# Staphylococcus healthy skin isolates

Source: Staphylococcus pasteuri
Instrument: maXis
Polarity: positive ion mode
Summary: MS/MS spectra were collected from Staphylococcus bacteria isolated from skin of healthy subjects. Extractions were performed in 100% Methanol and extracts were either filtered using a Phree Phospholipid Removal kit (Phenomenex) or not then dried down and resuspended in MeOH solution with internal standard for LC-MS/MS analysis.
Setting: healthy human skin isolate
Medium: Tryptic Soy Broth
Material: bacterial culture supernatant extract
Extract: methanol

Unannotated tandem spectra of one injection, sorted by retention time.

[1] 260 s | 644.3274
[493.234, 140]
[360.191, 140]
[341.153, 162]
[340.191, 135]
[340.164, 164]
[284.110, 108]
[283.107, 184]
[257.157, 104]
[255.109, 209]
[244.130, 171]
[230.156, 142]
[229.154, 1000]
[227.114, 101]
[215.140, 101]

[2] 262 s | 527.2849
[525.245, 173]
[524.290, 154]
[524.260, 159]
[455.257, 166]
[299.136, 385]
[271.142, 178]
[266.135, 159]
[256.108, 171]
[244.134, 245]
[229.151, 1000]
[215.140, 147]
[200.070, 530]
[155.083, 166]
[127.090, 140]

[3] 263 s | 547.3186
[383.107, 106]
[342.183, 121]
[342.134, 110]
[301.128, 121]
[267.205, 123]
[246.108, 166]
[245.112, 1000]
[237.159, 135]
[229.150, 115]
[229.118, 156]
[196.117, 134]
[195.101, 152]
[181.096, 131]
[173.126, 103]

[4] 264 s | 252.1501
[252.153, 1000]
[247.995, 85]
[233.182, 93]
[171.138, 139]
[166.087, 79]
[130.070, 113]
[130.056, 105]
[129.099, 91]
[123.093, 279]
[101.925, 69]

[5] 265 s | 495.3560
[495.350, 576]
[282.224, 174]
[281.219, 484]
[253.217, 240]
[245.115, 223]
[216.150, 237]
[215.138, 1000]
[201.118, 254]
[183.148, 196]
[160.098, 186]
[154.164, 293]
[117.078, 332]
[116.075, 315]
[86.098, 191]

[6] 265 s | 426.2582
[426.261, 325]
[424.265, 155]
[423.160, 152]
[309.183, 638]
[298.180, 170]
[280.166, 143]
[278.185, 216]
[240.169, 185]
[215.140, 1000]
[211.142, 264]
[185.133, 155]
[184.089, 195]
[166.095, 137]
[159.089, 137]

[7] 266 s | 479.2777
[400.211, 146]
[399.194, 222]
[384.239, 118]
[383.230, 340]
[331.199, 400]
[304.213, 109]
[303.200, 402]
[302.152, 93]
[286.176, 300]
[245.128, 369]
[229.157, 1000]
[229.114, 112]
[217.131, 125]
[204.139, 223]

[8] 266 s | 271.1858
[271.188, 1000]
[255.163, 101]
[247.965, 146]
[235.209, 103]
[211.144, 151]
[89.061, 189]

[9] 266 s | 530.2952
[530.298, 402]
[522.710, 183]
[432.189, 158]
[429.219, 191]
[297.147, 148]
[269.163, 163]
[267.141, 168]
[255.164, 156]
[241.101, 153]
[229.152, 1000]
[219.124, 178]
[155.082, 435]
[116.058, 166]
[86.091, 186]

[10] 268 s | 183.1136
[183.114, 1000]
[165.193, 56]
[156.141, 172]

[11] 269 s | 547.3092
[517.255, 98]
[455.268, 103]
[430.249, 98]
[427.242, 94]
[365.221, 161]
[291.092, 119]
[267.207, 141]
[251.149, 100]
[246.105, 173]
[245.115, 1000]
[239.211, 104]
[229.156, 273]
[215.138, 164]
[194.140, 98]

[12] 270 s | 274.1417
[274.140, 1000]
[262.988, 144]
[261.046, 274]
[254.241, 90]
[232.082, 191]
[210.130, 181]
[172.071, 144]
[160.025, 51]
[158.097, 173]
[158.066, 166]
[130.056, 426]
[97.986, 162]

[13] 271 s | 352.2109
[352.206, 1000]
[350.115, 186]
[336.202, 234]
[307.083, 186]
[263.167, 243]
[220.113, 305]
[208.105, 221]
[207.144, 248]
[195.114, 274]
[193.078, 221]
[148.064, 279]
[141.090, 279]
[126.050, 217]
[93.033, 195]

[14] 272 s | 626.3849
[626.389, 360]
[366.220, 46]
[362.197, 103]
[361.190, 128]
[360.192, 1000]
[267.211, 81]
[264.134, 67]
[263.139, 395]
[244.124, 52]
[240.218, 46]
[239.215, 122]
[226.100, 47]
[217.132, 53]
[120.081, 48]

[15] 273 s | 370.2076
[305.030, 51]
[302.131, 61]
[301.128, 334]
[301.078, 58]
[275.139, 47]
[274.134, 89]
[273.136, 507]
[230.157, 91]
[229.155, 1000]
[206.054, 134]
[205.072, 59]
[183.146, 119]
[132.102, 73]
[86.097, 81]

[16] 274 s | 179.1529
[179.153, 1000]
[123.089, 109]

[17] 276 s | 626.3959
[623.021, 463]
[583.327, 289]
[361.201, 655]
[360.187, 1000]
[360.136, 463]
[313.164, 435]
[266.189, 337]
[263.135, 484]
[230.155, 484]
[229.153, 622]
[213.161, 329]
[166.083, 309]
[120.082, 301]
[116.062, 268]

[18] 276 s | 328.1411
[328.143, 193]
[310.138, 402]
[299.138, 370]
[291.147, 222]
[275.185, 222]
[275.131, 184]
[271.120, 206]
[244.134, 1000]
[238.108, 320]
[231.095, 190]
[197.118, 269]
[194.199, 225]
[185.164, 392]
[183.097, 209]

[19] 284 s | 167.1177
[167.115, 1000]
[162.010, 326]
[148.114, 185]
[131.051, 196]
[120.984, 188]
[84.958, 250]

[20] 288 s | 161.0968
[161.095, 1000]
[161.061, 154]
[160.071, 50]

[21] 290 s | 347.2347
[347.232, 145]
[345.203, 123]
[313.217, 121]
[303.144, 153]
[239.085, 133]
[234.160, 106]
[231.137, 135]
[229.157, 182]
[227.205, 108]
[223.023, 133]
[201.163, 163]
[201.148, 121]
[200.166, 1000]
[188.141, 163]

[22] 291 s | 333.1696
[333.169, 1000]
[331.202, 51]
[329.000, 51]
[304.167, 54]
[279.230, 81]
[278.210, 65]
[268.026, 50]
[261.052, 72]
[227.104, 108]
[217.017, 39]
[213.166, 61]
[195.083, 43]
[120.079, 34]

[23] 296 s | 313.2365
[295.216, 118]
[291.096, 116]
[277.209, 317]
[267.130, 246]
[266.127, 1000]
[248.115, 149]
[237.120, 102]
[213.063, 157]
[209.144, 92]
[185.073, 149]
[181.073, 192]
[167.057, 189]
[147.118, 97]
[129.085, 105]

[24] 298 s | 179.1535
[179.155, 1000]
[172.953, 54]
[123.094, 59]
[122.077, 54]

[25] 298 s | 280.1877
[280.190, 1000]
[278.185, 194]
[235.181, 104]
[235.079, 76]
[230.142, 83]
[221.106, 67]
[219.066, 109]
[200.149, 141]

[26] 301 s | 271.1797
[271.183, 1000]
[237.185, 121]
[235.023, 109]
[216.969, 141]
[211.146, 419]
[211.077, 129]
[193.120, 149]
[175.144, 126]
[160.030, 132]
[102.086, 213]

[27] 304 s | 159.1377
[159.140, 1000]
[148.963, 170]
[141.135, 179]
[139.104, 73]
[115.041, 155]
[114.953, 33]
[114.102, 76]
[89.059, 467]

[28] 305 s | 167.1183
[167.120, 1000]
[161.994, 241]
[139.075, 177]
[99.045, 286]

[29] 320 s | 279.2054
[279.206, 1000]
[249.183, 87]
[248.172, 127]
[247.177, 250]
[238.040, 63]
[234.136, 61]
[220.107, 53]
[219.155, 76]
[192.145, 108]
[179.078, 78]
[149.021, 108]
[137.102, 102]
[123.079, 106]
[84.951, 114]

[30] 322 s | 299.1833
[299.181, 1000]
[280.251, 137]
[271.028, 103]
[251.113, 40]
[245.115, 77]
[187.173, 207]
[182.074, 153]
[137.095, 93]
[120.053, 150]
